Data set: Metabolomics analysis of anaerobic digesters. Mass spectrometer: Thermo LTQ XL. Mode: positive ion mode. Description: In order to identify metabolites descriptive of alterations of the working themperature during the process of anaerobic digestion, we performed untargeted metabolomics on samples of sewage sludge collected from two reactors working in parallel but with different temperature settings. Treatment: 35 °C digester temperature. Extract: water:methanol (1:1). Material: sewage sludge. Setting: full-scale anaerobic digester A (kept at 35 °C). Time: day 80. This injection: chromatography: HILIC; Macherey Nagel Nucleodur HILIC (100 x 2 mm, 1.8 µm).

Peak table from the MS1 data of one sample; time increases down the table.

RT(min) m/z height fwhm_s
23.55 178.125 2.0e4 15
23.55 105.042 7.7e3 54
23.57 60.044 3.4e5 6
23.57 286.106 1.2e4 52
23.57 80.993 8.5e3 65
23.60 59.061 1.5e4 17
23.60 60.057 9.8e3 9
23.60 146.099 8.3e3 15
23.60 459.350 7.6e3 25
23.60 56.049 7.3e3 24
23.63 59.061 1.5e4 5
23.65 165.109 2.4e5 7
23.65 326.068 1.4e4 14
23.68 411.323 8.6e3 7
23.68 114.892 8.5e3 36
23.69 81.044 1.1e4 15
23.72 325.073 1.3e4 17
23.72 399.999 7.4e3 21
23.74 164.123 9.2e3 15
23.75 60.044 3.2e5 6
23.75 165.109 2.0e5 25
23.75 146.093 1.8e4 15
23.75 96.921 1.5e4 19
23.75 178.125 1.5e4 13
23.75 224.128 8.0e3 32
23.78 123.091 2.6e5 7
23.78 406.202 9.8e3 24
23.80 64.015 2.3e5 8
23.81 164.107 7.4e4 6
23.81 286.119 3.4e4 4
23.81 120.966 1.4e4 46
23.81 199.039 1.0e4 19
23.81 326.069 7.7e3 10
23.83 114.091 1.0e4 5
23.83 69.044 7.3e3 15
23.84 281.189 1.2e4 14
23.86 207.158 8.0e3 5
23.86 370.331 7.3e3 6
23.87 263.178 9.3e3 46
23.89 164.171 1.6e4 35
23.90 81.987 1.8e4 16
23.90 325.072 1.1e4 7
23.90 120.966 9.2e3 16
23.92 123.091 1.9e5 6
23.92 286.107 1.3e4 5
23.92 449.216 8.4e3 44
23.92 82.052 7.8e3 30
23.92 146.099 7.7e3 17
23.93 64.015 2.1e5 5
23.93 288.117 9.8e3 36
23.95 165.107 1.2e4 26
23.96 79.029 7.7e3 26
23.98 83.060 9.4e3 30
23.99 268.103 1.1e4 35
23.99 288.117 8.2e3 31
24.02 118.086 1.1e5 40
24.02 150.094 8.2e3 34
24.04 79.989 3.6e5 5
24.04 123.091 1.7e5 4
24.04 164.118 8.8e3 12
24.07 60.044 3.4e5 4
24.07 64.015 2.3e5 11
24.07 326.066 1.0e4 29
24.07 56.049 7.3e3 16
24.07 158.996 7.3e3 15
24.09 81.044 1.3e4 18
24.10 325.072 1.1e4 8
24.12 153.090 4.2e4 32
24.13 146.093 1.6e4 6
24.15 60.044 3.4e5 4
24.15 81.987 1.4e4 15
24.15 286.108 1.1e4 13
24.15 96.922 1.1e4 13
24.15 438.378 1.1e4 48
24.18 164.103 2.3e4 16
24.18 164.116 1.9e4 26
24.19 267.171 7.5e3 35
24.21 287.116 6.8e4 14
24.22 406.202 9.8e3 27
24.22 164.122 9.6e3 8
24.22 268.103 9.3e3 34
24.24 60.044 3.6e5 11
24.24 123.091 1.9e5 31
24.24 164.079 8.6e3 35
24.25 155.087 1.3e4 10
24.28 344.166 4.9e4 107
24.28 164.106 4.2e4 16
24.28 325.072 1.7e4 30
24.28 164.119 8.7e3 7
24.28 526.429 8.7e3 41
24.30 114.893 7.5e3 16
24.33 60.044 3.6e5 8
24.34 64.015 2.1e5 17
24.34 326.067 1.2e4 41
24.37 164.114 2.9e4 7
24.37 81.044 8.5e3 16
24.39 56.049 7.4e3 5
24.41 60.044 3.3e5 9
24.41 287.116 6.5e4 6
24.42 165.109 1.1e5 4
24.47 164.121 9.5e3 16
24.47 164.099 7.9e3 6
24.47 79.029 7.9e3 13
24.48 165.109 1.1e5 12
24.48 164.113 5.4e4 23
24.48 286.118 1.8e4 10
24.50 382.028 1.3e4 17
24.51 60.044 3.3e5 9
24.53 64.015 2.0e5 6
24.53 164.116 1.5e4 15
24.57 164.106 3.9e4 6
24.57 59.061 2.1e4 17
24.59 286.106 1.1e4 26
24.60 96.921 1.4e4 14
24.60 81.044 9.6e3 11
24.60 286.107 8.0e3 19
24.62 60.044 3.6e5 8
24.63 104.992 8.5e3 31
24.73 104.992 1.0e4 8
24.74 112.895 2.6e4 7
24.76 60.044 3.2e5 18
24.76 81.987 2.0e4 13
24.76 143.081 7.4e3 34
